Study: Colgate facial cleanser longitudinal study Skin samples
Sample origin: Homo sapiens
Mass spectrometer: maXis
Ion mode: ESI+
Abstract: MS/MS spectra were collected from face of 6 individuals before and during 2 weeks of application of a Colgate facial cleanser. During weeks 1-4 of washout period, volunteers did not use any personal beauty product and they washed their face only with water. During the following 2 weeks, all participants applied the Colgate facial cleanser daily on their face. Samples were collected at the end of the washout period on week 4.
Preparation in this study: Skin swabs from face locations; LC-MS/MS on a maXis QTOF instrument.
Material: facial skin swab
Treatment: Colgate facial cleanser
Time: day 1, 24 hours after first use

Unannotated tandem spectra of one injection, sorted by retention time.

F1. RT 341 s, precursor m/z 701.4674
│ MZ │ I │
│ 199.169 │ 100 │
│ 701.476 │ 18 │
│ 200.173 │ 15 │
│ 227.134 │ 10 │
│ 181.104 │ 9 │
│ 268.176 │ 9 │
│ 259.219 │ 8 │
│ 257.173 │ 8 │
│ 649.386 │ 8 │
│ 473.308 │ 8 │
│ 325.201 │ 7 │
│ 135.044 │ 7 │
│ 545.113 │ 7 │
│ 664.420 │ 7 │
│ 133.085 │ 6 │
│ 363.194 │ 6 │
│ 364.315 │ 6 │
│ 682.426 │ 6 │

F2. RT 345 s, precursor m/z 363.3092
│ MZ │ I │
│ 195.124 │ 100 │
│ 89.061 │ 47 │
│ 196.121 │ 33 │
│ 193.126 │ 29 │
│ 109.071 │ 26 │
│ 119.088 │ 25 │
│ 181.113 │ 21 │
│ 133.092 │ 20 │
│ 191.180 │ 20 │
│ 151.099 │ 19 │
│ 265.168 │ 19 │
│ 257.253 │ 17 │
│ 361.274 │ 17 │
│ 345.268 │ 17 │
│ 164.147 │ 17 │
│ 346.270 │ 14 │
│ 155.070 │ 13 │
│ 277.144 │ 13 │

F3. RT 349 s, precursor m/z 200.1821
│ MZ │ I │
│ 128.106 │ 100 │
│ 200.186 │ 57 │
│ 142.120 │ 55 │
│ 182.152 │ 46 │
│ 114.088 │ 33 │
│ 181.159 │ 26 │
│ 129.109 │ 26 │
│ 170.149 │ 25 │
│ 187.099 │ 19 │
│ 187.146 │ 16 │
│ 196.165 │ 15 │
│ 156.134 │ 14 │
│ 113.094 │ 14 │
│ 84.048 │ 12 │
│ 128.071 │ 10 │
│ 134.972 │ 9 │
│ 184.171 │ 9 │
│ 154.122 │ 9 │

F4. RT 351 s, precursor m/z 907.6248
│ MZ │ I │
│ 296.294 │ 100 │
│ 399.357 │ 63 │
│ 297.295 │ 22 │
│ 400.361 │ 16 │
│ 907.621 │ 8 │
│ 421.337 │ 3 │
│ 298.301 │ 3 │

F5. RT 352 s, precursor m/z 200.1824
│ MZ │ I │
│ 128.107 │ 100 │
│ 156.136 │ 97 │
│ 142.125 │ 80 │
│ 143.128 │ 47 │
│ 168.132 │ 42 │
│ 182.152 │ 42 │
│ 196.164 │ 35 │
│ 170.153 │ 33 │
│ 114.090 │ 29 │
│ 187.111 │ 29 │
│ 129.114 │ 27 │
│ 198.179 │ 24 │
│ 184.165 │ 19 │
│ 158.968 │ 19 │
│ 161.122 │ 10 │
│ 100.072 │ 8 │

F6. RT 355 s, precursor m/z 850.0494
│ MZ │ I │
│ 807.999 │ 100 │
│ 850.050 │ 32 │
│ 809.005 │ 17 │
│ 675.976 │ 14 │
│ 563.965 │ 6 │
│ 319.931 │ 5 │
│ 431.950 │ 5 │
│ 299.928 │ 4 │
│ 245.938 │ 4 │
│ 583.972 │ 4 │
│ 543.954 │ 4 │
│ 655.977 │ 3 │
│ 676.992 │ 3 │
│ 695.990 │ 3 │
│ 810.015 │ 3 │
│ 320.918 │ 2 │
│ 338.937 │ 2 │
│ 339.935 │ 2 │

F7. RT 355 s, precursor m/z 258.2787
│ MZ │ I │
│ 258.276 │ 100 │
│ 230.245 │ 5 │
│ 203.184 │ 4 │
│ 240.233 │ 4 │
│ 169.115 │ 4 │
│ 227.138 │ 4 │
│ 169.100 │ 3 │
│ 149.042 │ 3 │
│ 240.187 │ 3 │
│ 240.265 │ 3 │
│ 239.168 │ 3 │
│ 159.109 │ 2 │
│ 97.100 │ 2 │
│ 255.231 │ 1 │

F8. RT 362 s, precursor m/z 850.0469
│ MZ │ I │
│ 808.001 │ 100 │
│ 850.048 │ 39 │
│ 675.983 │ 14 │
│ 809.015 │ 9 │
│ 543.968 │ 5 │
│ 319.938 │ 4 │
│ 227.925 │ 4 │
│ 810.015 │ 4 │
│ 388.985 │ 3 │
│ 563.971 │ 3 │
│ 431.945 │ 3 │
│ 299.926 │ 3 │
│ 544.956 │ 3 │
│ 693.992 │ 3 │
│ 451.952 │ 3 │
│ 676.990 │ 2 │
│ 657.984 │ 2 │
│ 359.954 │ 2 │

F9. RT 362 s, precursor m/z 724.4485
│ MZ │ I │
│ 644.494 │ 100 │
│ 645.497 │ 28 │
│ 649.450 │ 23 │
│ 184.074 │ 15 │
│ 133.082 │ 14 │
│ 627.462 │ 13 │
│ 89.056 │ 11 │
│ 177.106 │ 11 │
│ 257.191 │ 10 │
│ 225.177 │ 9 │
│ 227.124 │ 8 │
│ 421.342 │ 8 │
│ 117.090 │ 8 │
│ 219.134 │ 7 │
│ 659.451 │ 7 │
│ 149.093 │ 6 │
│ 692.398 │ 6 │
│ 646.510 │ 6 │

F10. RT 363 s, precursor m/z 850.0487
│ MZ │ I │
│ 807.997 │ 100 │
│ 850.050 │ 35 │
│ 675.976 │ 18 │
│ 808.993 │ 15 │
│ 563.968 │ 7 │
│ 248.915 │ 6 │
│ 299.927 │ 6 │
│ 810.012 │ 5 │
│ 635.972 │ 5 │
│ 451.952 │ 5 │
│ 236.967 │ 4 │
│ 225.932 │ 4 │
│ 523.951 │ 4 │
│ 543.962 │ 4 │
│ 431.945 │ 4 │
│ 583.960 │ 4 │
│ 250.916 │ 3 │
│ 359.950 │ 3 │

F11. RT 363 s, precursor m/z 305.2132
│ MZ │ I │
│ 155.112 │ 100 │
│ 95.085 │ 87 │
│ 212.235 │ 83 │
│ 81.068 │ 75 │
│ 235.141 │ 63 │
│ 125.131 │ 56 │
│ 110.105 │ 52 │
│ 145.099 │ 52 │
│ 85.101 │ 49 │
│ 217.190 │ 49 │
│ 253.145 │ 44 │
│ 173.076 │ 42 │
│ 227.112 │ 36 │
│ 282.135 │ 34 │
│ 287.182 │ 32 │

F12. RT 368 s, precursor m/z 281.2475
│ MZ │ I │
│ 263.238 │ 100 │
│ 199.174 │ 58 │
│ 169.122 │ 39 │
│ 109.099 │ 37 │
│ 243.214 │ 28 │
│ 179.176 │ 26 │
│ 265.145 │ 26 │
│ 195.173 │ 25 │
│ 239.144 │ 25 │
│ 245.208 │ 25 │
│ 237.220 │ 24 │
│ 163.147 │ 24 │
│ 193.159 │ 19 │
│ 156.141 │ 18 │
│ 161.127 │ 16 │
│ 263.165 │ 13 │
│ 97.092 │ 13 │
│ 265.173 │ 13 │

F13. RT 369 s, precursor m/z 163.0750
│ MZ │ I │
│ 163.073 │ 100 │
│ 105.033 │ 37 │
│ 106.035 │ 6 │
│ 149.906 │ 2 │

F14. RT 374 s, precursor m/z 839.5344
│ MZ │ I │
│ 839.534 │ 100 │
│ 227.201 │ 3 │
│ 836.585 │ 3 │
│ 835.572 │ 2 │
│ 808.011 │ 2 │
│ 640.375 │ 2 │
│ 184.076 │ 1 │
│ 411.955 │ 1 │
│ 265.193 │ 1 │
│ 837.455 │ 1 │
│ 837.016 │ 1 │
│ 837.626 │ 1 │
│ 271.182 │ 1 │
│ 837.567 │ 1 │
│ 639.368 │ 1 │
│ 438.330 │ 1 │
│ 695.982 │ 1 │
│ 227.121 │ 1 │

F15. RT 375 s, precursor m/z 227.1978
│ MZ │ I │
│ 227.200 │ 100 │
│ 115.112 │ 19 │
│ 127.109 │ 16 │
│ 209.152 │ 13 │
│ 168.037 │ 12 │
│ 125.101 │ 12 │
│ 110.103 │ 12 │
│ 95.086 │ 10 │
│ 99.043 │ 10 │
│ 210.149 │ 10 │
│ 127.075 │ 7 │
│ 97.063 │ 3 │

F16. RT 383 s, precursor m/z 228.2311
│ MZ │ I │
│ 228.230 │ 100 │
│ 209.152 │ 13 │
│ 151.112 │ 11 │
│ 127.110 │ 10 │
│ 139.115 │ 7 │

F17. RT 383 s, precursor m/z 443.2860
│ MZ │ I │
│ 303.286 │ 100 │
│ 187.026 │ 98 │
│ 383.243 │ 82 │
│ 107.069 │ 42 │
│ 151.098 │ 18 │
│ 108.072 │ 17 │
│ 384.254 │ 16 │
│ 443.289 │ 13 │
│ 441.266 │ 11 │
│ 361.244 │ 11 │
│ 188.035 │ 11 │
│ 193.156 │ 10 │
│ 211.138 │ 10 │
│ 195.209 │ 10 │
│ 426.334 │ 9 │
│ 189.036 │ 9 │
│ 441.313 │ 9 │
│ 398.170 │ 9 │

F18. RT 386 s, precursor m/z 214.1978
│ MZ │ I │
│ 142.124 │ 100 │
│ 128.107 │ 97 │
│ 214.200 │ 87 │
│ 182.154 │ 44 │
│ 129.113 │ 42 │
│ 114.087 │ 29 │
│ 210.180 │ 24 │
│ 210.196 │ 23 │
│ 211.191 │ 20 │
│ 184.182 │ 18 │
│ 140.106 │ 15 │
│ 143.114 │ 15 │
│ 198.188 │ 15 │
│ 170.148 │ 15 │
│ 168.141 │ 14 │
│ 109.103 │ 13 │
│ 156.143 │ 12 │
│ 171.153 │ 12 │

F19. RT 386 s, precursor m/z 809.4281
│ MZ │ I │
│ 809.433 │ 100 │
│ 689.482 │ 14 │
│ 427.207 │ 9 │
│ 708.496 │ 9 │
│ 324.324 │ 9 │
│ 709.502 │ 7 │
│ 690.485 │ 6 │
│ 729.527 │ 5 │
│ 807.563 │ 5 │
│ 428.213 │ 4 │
│ 730.520 │ 3 │
│ 708.549 │ 3 │
│ 707.487 │ 3 │
│ 325.328 │ 3 │
│ 449.379 │ 3 │
│ 177.112 │ 3 │
│ 333.232 │ 3 │
│ 410.253 │ 3 │

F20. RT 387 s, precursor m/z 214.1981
│ MZ │ I │
│ 214.198 │ 100 │
│ 142.122 │ 27 │
│ 128.108 │ 18 │
│ 182.154 │ 15 │
│ 187.105 │ 14 │
│ 114.088 │ 12 │
│ 101.073 │ 11 │
│ 156.141 │ 10 │
│ 210.185 │ 9 │
│ 95.083 │ 9 │
│ 168.133 │ 9 │
│ 196.166 │ 7 │
│ 127.111 │ 3 │

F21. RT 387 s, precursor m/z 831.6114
│ MZ │ I │
│ 449.370 │ 100 │
│ 324.325 │ 82 │
│ 427.392 │ 58 │
│ 751.517 │ 33 │
│ 428.387 │ 20 │
│ 325.326 │ 17 │
│ 450.376 │ 16 │
│ 752.527 │ 8 │
│ 391.365 │ 6 │
│ 753.524 │ 5 │
│ 369.292 │ 5 │
│ 326.323 │ 4 │
│ 829.478 │ 4 │
│ 392.368 │ 3 │
│ 831.613 │ 3 │
│ 471.353 │ 3 │
│ 184.069 │ 3 │
│ 450.251 │ 3 │

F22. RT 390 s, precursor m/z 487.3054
│ MZ │ I │
│ 347.315 │ 100 │
│ 348.319 │ 29 │
│ 151.096 │ 11 │
│ 195.122 │ 11 │
│ 391.340 │ 10 │
│ 133.086 │ 5 │
│ 231.055 │ 4 │
│ 349.323 │ 4 │
│ 89.060 │ 4 │
│ 408.374 │ 3 │
│ 177.110 │ 3 │
│ 285.278 │ 2 │
│ 405.355 │ 2 │
│ 196.124 │ 2 │
│ 275.085 │ 2 │

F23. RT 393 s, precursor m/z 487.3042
│ MZ │ I │
│ 347.316 │ 100 │
│ 391.341 │ 71 │
│ 348.316 │ 25 │
│ 195.122 │ 23 │
│ 408.368 │ 18 │
│ 392.344 │ 14 │
│ 151.093 │ 11 │
│ 133.087 │ 7 │
│ 405.360 │ 4 │
│ 196.126 │ 4 │
│ 177.120 │ 4 │
│ 469.340 │ 3 │
│ 89.059 │ 3 │
│ 393.346 │ 3 │
│ 89.070 │ 3 │
│ 349.319 │ 3 │
│ 397.184 │ 3 │
│ 117.090 │ 3 │

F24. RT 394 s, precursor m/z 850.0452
│ MZ │ I │
│ 807.998 │ 100 │
│ 850.047 │ 43 │
│ 808.998 │ 22 │
│ 675.983 │ 14 │
│ 543.955 │ 7 │
│ 563.974 │ 6 │
│ 413.319 │ 5 │
│ 431.950 │ 5 │
│ 655.974 │ 4 │
│ 299.927 │ 4 │
│ 245.940 │ 4 │
│ 809.992 │ 4 │
│ 248.912 │ 3 │
│ 523.941 │ 3 │
│ 283.262 │ 3 │
│ 247.937 │ 3 │
│ 471.950 │ 3 │
│ 181.960 │ 3 │

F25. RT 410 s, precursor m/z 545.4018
│ MZ │ I │
│ 545.402 │ 100 │
│ 487.296 │ 13 │
│ 375.171 │ 10 │
│ 431.237 │ 6 │
│ 488.299 │ 6 │
│ 319.109 │ 5 │
│ 263.051 │ 4 │
│ 376.171 │ 3 │
│ 227.207 │ 2 │
│ 287.179 │ 1 │
│ 381.227 │ 1 │
│ 121.102 │ 1 │
│ 191.178 │ 1 │
│ 123.080 │ 1 │
│ 203.186 │ 1 │
│ 353.309 │ 1 │
│ 177.110 │ 1 │
│ 299.208 │ 1 │

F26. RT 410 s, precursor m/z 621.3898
│ MZ │ I │
│ 545.401 │ 100 │
│ 540.447 │ 33 │
│ 523.421 │ 22 │
│ 541.450 │ 13 │
│ 524.427 │ 9 │
│ 619.438 │ 7 │
│ 133.086 │ 7 │
│ 329.299 │ 3 │
│ 177.112 │ 3 │
│ 327.206 │ 2 │
│ 89.060 │ 2 │

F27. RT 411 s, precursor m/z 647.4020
│ MZ │ I │
│ 567.444 │ 100 │
│ 568.445 │ 28 │
│ 133.086 │ 9 │
│ 371.227 │ 8 │
│ 177.113 │ 7 │
│ 569.452 │ 7 │
│ 327.203 │ 6 │
│ 221.140 │ 5 │
│ 285.275 │ 5 │
│ 329.304 │ 4 │
│ 89.059 │ 4 │
│ 265.164 │ 3 │
│ 197.231 │ 3 │
│ 527.390 │ 2 │

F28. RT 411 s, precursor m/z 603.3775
│ MZ │ I │
│ 523.419 │ 100 │
│ 524.419 │ 48 │
│ 133.085 │ 16 │
│ 327.202 │ 15 │
│ 177.113 │ 13 │
│ 124.080 │ 6 │
│ 285.275 │ 6 │
│ 213.037 │ 6 │
│ 286.278 │ 5 │
│ 525.431 │ 5 │
│ 329.303 │ 5 │
│ 89.061 │ 5 │
│ 117.089 │ 5 │
│ 195.125 │ 5 │
│ 297.206 │ 5 │
│ 565.394 │ 5 │
│ 328.211 │ 4 │
│ 438.377 │ 4 │

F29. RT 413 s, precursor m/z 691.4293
│ MZ │ I │
│ 611.471 │ 100 │
│ 612.478 │ 33 │
│ 177.113 │ 18 │
│ 133.086 │ 9 │
│ 415.251 │ 7 │
│ 283.267 │ 5 │
│ 613.478 │ 5 │
│ 221.139 │ 5 │
│ 89.058 │ 5 │
│ 161.123 │ 4 │
│ 369.219 │ 4 │
│ 127.148 │ 3 │
│ 571.416 │ 3 │
│ 416.233 │ 3 │
│ 285.282 │ 3 │
│ 265.173 │ 3 │
│ 327.196 │ 3 │
│ 329.313 │ 2 │

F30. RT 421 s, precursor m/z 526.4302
│ MZ │ I │
│ 509.398 │ 100 │
│ 526.423 │ 77 │
│ 465.372 │ 36 │
│ 177.112 │ 23 │
│ 384.312 │ 21 │
│ 383.313 │ 20 │
│ 510.403 │ 19 │
│ 133.082 │ 19 │
│ 463.267 │ 16 │
│ 327.201 │ 12 │
│ 465.273 │ 11 │
│ 449.365 │ 10 │
│ 464.269 │ 9 │
│ 485.250 │ 9 │
│ 239.150 │ 9 │
│ 89.058 │ 8 │
│ 511.412 │ 8 │
│ 310.197 │ 6 │

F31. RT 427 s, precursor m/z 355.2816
│ MZ │ I │
│ 353.261 │ 100 │
│ 338.344 │ 80 │
│ 95.083 │ 55 │
│ 154.126 │ 43 │
│ 247.252 │ 43 │
│ 331.306 │ 39 │
│ 313.281 │ 31 │
│ 339.344 │ 29 │
│ 161.132 │ 28 │
│ 118.074 │ 24 │
│ 264.238 │ 24 │
│ 353.309 │ 20 │
│ 185.126 │ 16 │
│ 179.169 │ 12 │
│ 340.932 │ 10 │
│ 90.054 │ 9 │
│ 335.410 │ 7 │

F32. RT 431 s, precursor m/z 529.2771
│ MZ │ I │
│ 529.275 │ 100 │
│ 239.150 │ 15 │
│ 449.384 │ 7 │
│ 449.320 │ 3 │
│ 133.085 │ 2 │
│ 450.385 │ 2 │
│ 177.107 │ 2 │
│ 195.122 │ 1 │
│ 527.360 │ 1 │
│ 89.058 │ 1 │
│ 142.943 │ 1 │
│ 405.291 │ 1 │
│ 450.329 │ 1 │
│ 240.156 │ 1 │
│ 243.215 │ 1 │
│ 410.326 │ 1 │
│ 331.147 │ 1 │
│ 389.328 │ 1 │

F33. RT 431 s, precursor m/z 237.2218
│ MZ │ I │
│ 95.086 │ 100 │
│ 139.148 │ 89 │
│ 219.215 │ 70 │
│ 163.148 │ 46 │
│ 139.110 │ 38 │
│ 89.062 │ 38 │
│ 123.114 │ 36 │
│ 113.096 │ 34 │
│ 109.097 │ 32 │
│ 165.158 │ 32 │

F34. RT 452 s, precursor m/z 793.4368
│ MZ │ I │
│ 793.434 │ 100 │
│ 713.536 │ 7 │
│ 673.486 │ 6 │
│ 714.544 │ 4 │
│ 674.489 │ 3 │
│ 693.498 │ 2 │
│ 692.497 │ 2 │
│ 177.114 │ 2 │
│ 715.545 │ 1 │
│ 133.084 │ 1 │
│ 694.498 │ 1 │
│ 735.523 │ 1 │
│ 343.325 │ 1 │
│ 503.312 │ 1 │
│ 327.203 │ 1 │
│ 89.061 │ 1 │
│ 221.137 │ 1 │
│ 331.172 │ 1 │

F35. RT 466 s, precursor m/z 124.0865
│ MZ │ I │
│ 124.087 │ 100 │
│ 123.963 │ 14 │
│ 123.091 │ 8 │

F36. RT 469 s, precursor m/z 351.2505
│ MZ │ I │
│ 351.251 │ 100 │
│ 349.270 │ 29 │
│ 330.186 │ 15 │
│ 173.133 │ 13 │
│ 349.305 │ 13 │
│ 230.875 │ 13 │
│ 149.135 │ 11 │
│ 349.195 │ 10 │
│ 335.298 │ 9 │
│ 335.327 │ 8 │
│ 167.140 │ 8 │
│ 313.181 │ 8 │
│ 305.239 │ 8 │
│ 234.113 │ 6 │
│ 333.205 │ 6 │

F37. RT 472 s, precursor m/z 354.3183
│ MZ │ I │
│ 354.313 │ 100 │
│ 332.301 │ 26 │
│ 313.292 │ 23 │
│ 99.059 │ 23 │
│ 195.069 │ 13 │
│ 311.310 │ 13 │
│ 203.184 │ 12 │
│ 230.150 │ 12 │
│ 241.215 │ 11 │
│ 295.191 │ 11 │
│ 331.305 │ 11 │
│ 296.284 │ 10 │
│ 217.050 │ 10 │
│ 214.198 │ 10 │
│ 147.084 │ 9 │
│ 184.082 │ 9 │
│ 222.117 │ 8 │
│ 275.271 │ 8 │

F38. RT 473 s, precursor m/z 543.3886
│ MZ │ I │
│ 543.390 │ 100 │
│ 463.406 │ 10 │
│ 323.251 │ 4 │
│ 88.046 │ 4 │
│ 160.984 │ 4 │
│ 541.387 │ 4 │
│ 167.075 │ 3 │
│ 171.125 │ 3 │
│ 370.320 │ 3 │
│ 172.097 │ 3 │
│ 464.393 │ 3 │
│ 107.085 │ 3 │
│ 527.400 │ 3 │
│ 312.293 │ 3 │
│ 388.266 │ 3 │
│ 507.407 │ 3 │
│ 541.466 │ 3 │
│ 95.089 │ 3 │

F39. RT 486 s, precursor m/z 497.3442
│ MZ │ I │
│ 497.342 │ 100 │
│ 133.086 │ 3 │
│ 89.058 │ 2 │
│ 166.092 │ 2 │
│ 232.128 │ 2 │
│ 153.094 │ 2 │
│ 97.100 │ 1 │
│ 116.079 │ 1 │
│ 480.394 │ 1 │
│ 227.131 │ 1 │
│ 494.561 │ 1 │
│ 153.129 │ 1 │
│ 440.325 │ 1 │
│ 177.112 │ 1 │
│ 221.133 │ 1 │
│ 128.157 │ 1 │
│ 265.247 │ 1 │
│ 114.054 │ 1 │

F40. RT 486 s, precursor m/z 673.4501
│ MZ │ I │
│ 673.443 │ 100 │
│ 671.458 │ 15 │
│ 615.448 │ 10 │
│ 416.218 │ 9 │
│ 389.217 │ 9 │
│ 235.044 │ 8 │
│ 407.190 │ 8 │
│ 265.098 │ 8 │
│ 599.322 │ 8 │
│ 670.917 │ 8 │
│ 483.374 │ 8 │
│ 670.510 │ 8 │
│ 173.129 │ 7 │
│ 375.254 │ 7 │
│ 417.238 │ 7 │
│ 595.487 │ 7 │
│ 451.363 │ 7 │
│ 204.177 │ 7 │

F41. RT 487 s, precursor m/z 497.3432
│ MZ │ I │
│ 497.343 │ 100 │
│ 495.353 │ 13 │
│ 195.103 │ 12 │
│ 177.112 │ 11 │
│ 87.037 │ 10 │
│ 494.386 │ 8 │
│ 303.298 │ 6 │
│ 443.302 │ 6 │
│ 495.407 │ 6 │
│ 267.259 │ 6 │
│ 202.116 │ 6 │
│ 199.126 │ 6 │
│ 207.103 │ 6 │
│ 482.849 │ 5 │
│ 129.086 │ 5 │
│ 197.151 │ 5 │
│ 477.401 │ 5 │
│ 494.554 │ 5 │

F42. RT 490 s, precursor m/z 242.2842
│ MZ │ I │
│ 242.285 │ 100 │
│ 241.219 │ 13 │
│ 242.243 │ 9 │
│ 242.175 │ 4 │

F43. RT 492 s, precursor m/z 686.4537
│ MZ │ I │
│ 686.445 │ 100 │
│ 684.466 │ 36 │
│ 186.124 │ 30 │
│ 377.217 │ 28 │
│ 117.093 │ 23 │
│ 175.135 │ 22 │
│ 177.110 │ 20 │
│ 683.977 │ 19 │
│ 415.249 │ 15 │
│ 499.364 │ 15 │
│ 89.061 │ 15 │
│ 422.354 │ 14 │
│ 247.193 │ 13 │
│ 658.382 │ 13 │
│ 397.230 │ 13 │
│ 441.265 │ 12 │
│ 545.374 │ 12 │
│ 133.088 │ 12 │

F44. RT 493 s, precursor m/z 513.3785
│ MZ │ I │
│ 513.373 │ 100 │
│ 511.382 │ 12 │
│ 235.128 │ 9 │
│ 493.387 │ 8 │
│ 133.093 │ 7 │
│ 335.328 │ 6 │
│ 267.241 │ 5 │
│ 167.083 │ 5 │
│ 255.180 │ 5 │
│ 372.306 │ 5 │
│ 229.215 │ 5 │
│ 183.130 │ 4 │
│ 95.045 │ 4 │
│ 174.158 │ 4 │
│ 263.146 │ 4 │
│ 480.335 │ 3 │
│ 510.395 │ 3 │
│ 81.030 │ 3 │

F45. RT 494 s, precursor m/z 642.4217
│ MZ │ I │
│ 642.419 │ 100 │
│ 640.452 │ 70 │
│ 243.123 │ 55 │
│ 317.175 │ 54 │
│ 199.094 │ 51 │
│ 187.150 │ 47 │
│ 297.311 │ 40 │
│ 377.216 │ 40 │
│ 623.422 │ 40 │
│ 89.063 │ 40 │
│ 97.100 │ 38 │
│ 172.101 │ 38 │
│ 257.232 │ 38 │
│ 369.232 │ 38 │
│ 315.175 │ 37 │
│ 207.106 │ 36 │
│ 437.388 │ 36 │
│ 191.141 │ 35 │

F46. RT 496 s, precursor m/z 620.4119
│ MZ │ I │
│ 620.414 │ 100 │
│ 133.086 │ 30 │
│ 617.449 │ 19 │
│ 221.132 │ 18 │
│ 618.446 │ 18 │
│ 316.158 │ 17 │
│ 307.151 │ 16 │
│ 135.101 │ 15 │
│ 295.185 │ 14 │
│ 239.145 │ 14 │
│ 361.204 │ 13 │
│ 175.129 │ 13 │
│ 219.136 │ 13 │
│ 299.194 │ 12 │
│ 117.088 │ 11 │
│ 573.367 │ 11 │
│ 291.217 │ 11 │
│ 297.323 │ 11 │

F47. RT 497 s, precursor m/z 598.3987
│ MZ │ I │
│ 598.393 │ 100 │
│ 133.087 │ 55 │
│ 177.114 │ 42 │
│ 89.061 │ 40 │
│ 313.270 │ 31 │
│ 221.148 │ 24 │
│ 171.117 │ 21 │
│ 226.182 │ 21 │
│ 579.460 │ 20 │
│ 138.136 │ 19 │
│ 307.239 │ 19 │
│ 596.469 │ 19 │
│ 276.172 │ 18 │
│ 170.116 │ 18 │
│ 127.149 │ 17 │
│ 435.304 │ 17 │
│ 254.292 │ 17 │
│ 231.065 │ 16 │

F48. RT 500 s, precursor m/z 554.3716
│ MZ │ I │
│ 89.057 │ 100 │
│ 298.169 │ 98 │
│ 111.083 │ 48 │
│ 253.108 │ 43 │
│ 87.044 │ 42 │
│ 95.085 │ 40 │
│ 166.088 │ 39 │
│ 209.118 │ 39 │
│ 310.174 │ 39 │
│ 205.120 │ 39 │
│ 218.124 │ 39 │
│ 551.630 │ 39 │
│ 446.286 │ 38 │
│ 227.115 │ 38 │
│ 113.057 │ 36 │
│ 552.430 │ 35 │
│ 254.301 │ 35 │
│ 455.338 │ 34 │

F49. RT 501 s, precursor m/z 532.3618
│ MZ │ I │
│ 532.360 │ 100 │
│ 384.346 │ 72 │
│ 183.211 │ 56 │
│ 530.354 │ 52 │
│ 347.160 │ 47 │
│ 521.866 │ 46 │
│ 333.184 │ 45 │
│ 335.261 │ 44 │
│ 249.106 │ 43 │
│ 464.257 │ 43 │
│ 133.103 │ 41 │
│ 265.162 │ 39 │
│ 276.125 │ 39 │
│ 455.372 │ 39 │
│ 87.041 │ 38 │
│ 227.235 │ 38 │
│ 363.311 │ 38 │
│ 218.125 │ 37 │

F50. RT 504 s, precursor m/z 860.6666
│ MZ │ I │
│ 860.666 │ 100 │
│ 133.085 │ 22 │
│ 177.111 │ 20 │
│ 221.141 │ 10 │
│ 233.114 │ 9 │
│ 161.118 │ 7 │
│ 489.346 │ 6 │
│ 97.103 │ 6 │
│ 843.632 │ 6 │
│ 117.088 │ 5 │
│ 175.102 │ 5 │
│ 141.159 │ 5 │
│ 857.596 │ 4 │
│ 178.116 │ 4 │
│ 152.079 │ 4 │
│ 858.587 │ 4 │
│ 800.613 │ 4 │
│ 453.366 │ 4 │

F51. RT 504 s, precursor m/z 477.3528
│ MZ │ I │
│ 477.353 │ 100 │
│ 97.066 │ 9 │
│ 363.248 │ 8 │
│ 153.092 │ 8 │
│ 475.374 │ 7 │
│ 224.146 │ 7 │
│ 189.095 │ 6 │
│ 195.138 │ 6 │
│ 194.132 │ 6 │
│ 333.196 │ 6 │
│ 163.110 │ 5 │
│ 175.111 │ 5 │
│ 343.185 │ 5 │
│ 297.296 │ 4 │
│ 178.088 │ 4 │
│ 179.081 │ 4 │
│ 163.149 │ 4 │
│ 345.150 │ 4 │

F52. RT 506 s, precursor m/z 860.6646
│ MZ │ I │
│ 860.663 │ 100 │
│ 133.085 │ 25 │
│ 341.339 │ 21 │
│ 177.110 │ 19 │
│ 89.056 │ 17 │
│ 857.576 │ 13 │
│ 297.309 │ 11 │
│ 529.331 │ 9 │
│ 181.041 │ 9 │
│ 513.372 │ 8 │
│ 249.072 │ 8 │
│ 489.344 │ 8 │
│ 405.226 │ 8 │
│ 448.343 │ 8 │
│ 209.131 │ 8 │
│ 327.189 │ 8 │
│ 347.222 │ 8 │
│ 342.179 │ 8 │

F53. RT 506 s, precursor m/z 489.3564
│ MZ │ I │
│ 233.114 │ 100 │
│ 235.128 │ 31 │
│ 234.116 │ 23 │
│ 487.368 │ 19 │
│ 109.068 │ 15 │
│ 100.110 │ 14 │
│ 96.088 │ 13 │
│ 95.074 │ 13 │
│ 207.104 │ 12 │
│ 473.311 │ 11 │
│ 161.094 │ 10 │
│ 321.240 │ 9 │
│ 129.070 │ 9 │
│ 403.280 │ 9 │
│ 173.082 │ 9 │
│ 179.141 │ 8 │
│ 487.249 │ 8 │
│ 177.128 │ 8 │

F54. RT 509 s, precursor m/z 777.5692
│ MZ │ I │
│ 777.568 │ 100 │
│ 693.987 │ 21 │
│ 184.072 │ 7 │
│ 775.523 │ 6 │
│ 337.101 │ 6 │
│ 736.057 │ 5 │
│ 774.528 │ 4 │
│ 775.579 │ 4 │
│ 694.989 │ 4 │
│ 757.492 │ 4 │
│ 253.191 │ 4 │
│ 277.108 │ 3 │
│ 521.351 │ 3 │
│ 245.156 │ 3 │
│ 165.080 │ 3 │
│ 293.143 │ 3 │
│ 774.566 │ 3 │
│ 155.103 │ 3 │

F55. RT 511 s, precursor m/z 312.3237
│ MZ │ I │
│ 85.103 │ 100 │
│ 121.098 │ 92 │
│ 193.196 │ 66 │
│ 99.051 │ 64 │
│ 255.226 │ 63 │
│ 127.073 │ 51 │
│ 177.086 │ 43 │
│ 267.231 │ 41 │
│ 244.235 │ 32 │

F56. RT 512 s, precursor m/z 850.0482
│ MZ │ I │
│ 807.997 │ 100 │
│ 850.036 │ 20 │
│ 808.999 │ 17 │
│ 675.970 │ 13 │
│ 563.969 │ 7 │
│ 655.963 │ 7 │
│ 281.248 │ 6 │
│ 523.947 │ 5 │
│ 341.261 │ 5 │
│ 133.092 │ 5 │
│ 189.089 │ 5 │
│ 696.021 │ 5 │
│ 370.985 │ 4 │
│ 279.116 │ 4 │
│ 225.113 │ 4 │
│ 604.009 │ 4 │
│ 282.253 │ 4 │
│ 365.166 │ 4 │

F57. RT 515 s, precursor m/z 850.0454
│ MZ │ I │
│ 807.998 │ 100 │
│ 850.048 │ 45 │
│ 675.980 │ 14 │
│ 543.958 │ 14 │
│ 281.245 │ 13 │
│ 809.002 │ 11 │
│ 431.941 │ 7 │
│ 810.027 │ 7 │
│ 847.589 │ 6 │
│ 320.924 │ 6 │
│ 299.927 │ 6 │
│ 847.552 │ 5 │
│ 297.941 │ 5 │
│ 635.978 │ 5 │
│ 267.234 │ 4 │
│ 317.934 │ 4 │
│ 563.967 │ 4 │
│ 163.072 │ 4 │

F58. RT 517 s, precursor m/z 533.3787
│ MZ │ I │
│ 533.385 │ 100 │
│ 531.378 │ 12 │
│ 119.086 │ 6 │
│ 296.254 │ 6 │
│ 187.110 │ 4 │
│ 173.083 │ 4 │
│ 516.464 │ 4 │
│ 253.076 │ 4 │
│ 235.171 │ 4 │
│ 254.240 │ 4 │
│ 531.186 │ 3 │
│ 280.267 │ 3 │
│ 530.400 │ 3 │
│ 531.255 │ 3 │
│ 499.422 │ 3 │
│ 299.310 │ 3 │
│ 314.264 │ 3 │
│ 275.160 │ 3 │

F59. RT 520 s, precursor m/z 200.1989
│ MZ │ I │
│ 200.199 │ 100 │
│ 181.115 │ 11 │

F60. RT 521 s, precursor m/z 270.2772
│ MZ │ I │
│ 270.275 │ 100 │
│ 211.133 │ 14 │
│ 137.092 │ 12 │
│ 163.146 │ 9 │
│ 215.180 │ 9 │
│ 228.229 │ 9 │
